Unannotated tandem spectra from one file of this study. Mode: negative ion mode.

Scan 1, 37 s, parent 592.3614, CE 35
54.9886 | 36
87.6038 | 39
91.4823 | 100
91.4885 | 100
92.9261 | 64
95.4543 | 41
115.4623 | 50
134.7669 | 41
340.4325 | 44

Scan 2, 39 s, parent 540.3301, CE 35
57.9025 | 100
92.9256 | 80
94.9240 | 89
215.1383 | 85

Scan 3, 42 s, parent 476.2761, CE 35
89.0229 | 100
136.8231 | 72
298.3206 | 72
420.0620 | 92
451.7870 | 88

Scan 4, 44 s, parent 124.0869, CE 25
79.9558 | 100

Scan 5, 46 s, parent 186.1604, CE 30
71.0122 | 5
114.0230 | 100
118.0495 | 11
128.0340 | 6

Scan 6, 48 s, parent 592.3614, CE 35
95.0262 | 69
192.0103 | 75
265.8730 | 82
287.1527 | 99
517.8574 | 100

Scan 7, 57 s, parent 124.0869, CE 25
79.9558 | 100

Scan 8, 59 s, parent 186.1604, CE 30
65.9969 | 70
102.0080 | 62
114.0229 | 100
115.0291 | 21
125.0960 | 42
157.9982 | 29

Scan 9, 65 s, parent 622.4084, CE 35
163.1941 | 77
227.8446 | 79
247.0338 | 83
319.7573 | 93
349.6708 | 85
378.4560 | 93
559.6687 | 100
575.5680 | 94

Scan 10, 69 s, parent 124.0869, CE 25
58.9699 | 5
79.9558 | 100

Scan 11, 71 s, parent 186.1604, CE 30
65.9968 | 100
102.0081 | 62
114.0231 | 34
125.0963 | 27
130.0036 | 52
157.9986 | 50

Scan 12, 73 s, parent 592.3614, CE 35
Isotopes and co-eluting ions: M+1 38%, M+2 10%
63.0648 | 6
78.9574 | 11
96.9681 | 9
107.9085 | 5
184.0779 | 7
197.0086 | 6
269.7705 | 6
306.3141 | 7
307.2640 | 100
510.3114 | 7

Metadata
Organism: Homo sapiens
MS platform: Thermo LTQ XL
Material: lung tissue
Sample: chromatography: Reversed phase; ACQUITY UPLC BEH C18 (50 x 2.1mm,1.7um)
Project: Tissue Lipidomic Profiling for Detection of Non-Small Cell Lung Cancer
